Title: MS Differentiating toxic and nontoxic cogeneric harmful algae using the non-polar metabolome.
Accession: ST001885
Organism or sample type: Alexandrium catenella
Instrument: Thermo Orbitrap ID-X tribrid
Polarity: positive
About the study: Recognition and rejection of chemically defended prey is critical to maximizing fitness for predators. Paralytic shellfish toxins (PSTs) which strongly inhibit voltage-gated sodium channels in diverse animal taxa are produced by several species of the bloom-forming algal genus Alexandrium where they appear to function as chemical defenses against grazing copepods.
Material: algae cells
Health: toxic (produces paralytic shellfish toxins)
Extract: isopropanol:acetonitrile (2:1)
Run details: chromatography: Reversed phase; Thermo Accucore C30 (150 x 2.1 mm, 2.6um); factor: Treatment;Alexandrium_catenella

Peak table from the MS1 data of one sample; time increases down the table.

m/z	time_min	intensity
1064.958	9.43	1.2e6
960.932	9.43	9.7e5
1058.911	9.43	9.3e5
894.885	9.43	6.8e5
974.948	9.43	6.8e5
895.809	9.43	3.9e5
864.838	9.44	8.9e5
1303.058	9.44	8.8e5
880.870	9.44	7.8e5
815.747	9.44	6.2e5
1329.073	9.44	3.7e5
876.802	9.45	2.3e6
850.786	9.45	1.7e6
822.755	9.45	7.1e5
1147.058	9.47	2.1e6
1161.073	9.47	1.6e6
764.575	9.47	5.2e5
1081.935	9.48	2.0e6
937.820	9.48	1.0e6
984.886	9.48	3.8e5
1050.964	9.49	2.0e6
1002.943	9.49	1.9e6
1016.958	9.49	1.5e6
956.864	9.49	1.1e6
935.874	9.49	1.1e6
1126.995	9.49	8.4e5
1154.013	9.49	7.2e5
464.373	9.49	5.5e5
832.812	9.49	4.0e5
1121.042	9.49	3.9e5
1795.664	9.50	3.1e6
1107.950	9.50	1.6e6
1821.679	9.50	6.4e5
471.452	9.50	3.8e5
1173.073	9.51	1.2e6
1187.089	9.51	1.1e6
962.911	9.51	9.5e5
806.797	9.51	7.5e5
948.896	9.51	5.0e5
1034.927	9.51	4.3e5
1800.618	9.51	4.3e5
607.566	9.51	4.3e5
1297.126	9.51	4.1e5
577.519	9.51	3.5e5
1229.042	9.52	1.4e6
982.880	9.52	1.2e6
950.911	9.52	1.2e6
1557.449	9.52	8.7e5
964.927	9.52	8.0e5
938.854	9.52	5.1e5
1562.405	9.52	4.0e5
1333.250	9.52	1.1e6
850.786	9.52	7.6e5
822.755	9.52	6.4e5
848.771	9.52	5.3e5
173.448	9.52	4.4e5
878.818	9.52	3.6e5
1969.835	9.53	1.7e6
1957.834	9.53	7.1e5
1324.190	9.53	6.5e5
1133.966	9.53	4.9e5
1974.790	9.53	4.7e5
1359.266	9.53	4.7e5
1155.026	9.53	4.6e5
1302.208	9.53	3.8e5
369.352	9.54	2.9e6
1129.011	9.54	2.4e6
668.634	9.54	2.2e6
371.316	9.54	2.1e6
1307.235	9.54	1.4e6
338.342	9.54	9.2e5
1249.104	9.54	9.1e5
983.883	9.54	8.8e5
836.728	9.54	7.0e5
1263.120	9.54	6.4e5
1209.997	9.54	5.1e5
1281.219	9.54	5.0e5
1275.120	9.54	4.8e5
1931.819	9.54	4.5e5
1199.089	9.54	3.7e5
279.159	9.55	1.4e6
1183.982	9.55	1.4e6
1943.819	9.55	9.1e5
1917.803	9.56	5.5e5
1298.174	9.56	3.8e5
1347.266	9.57	1.1e6
984.896	9.57	9.6e5
1267.203	9.57	8.5e5
205.086	9.57	3.5e5
1078.974	9.58	1.8e6
1092.989	9.58	1.6e6
1104.990	9.58	8.6e5
1119.005	9.58	8.3e5
1039.867	9.58	6.0e5
1231.054	9.58	5.1e5
958.880	9.59	3.4e6
1013.851	9.59	1.2e6
1060.927	9.60	5.1e5
472.436	9.60	4.7e5
838.823	9.61	1.1e6
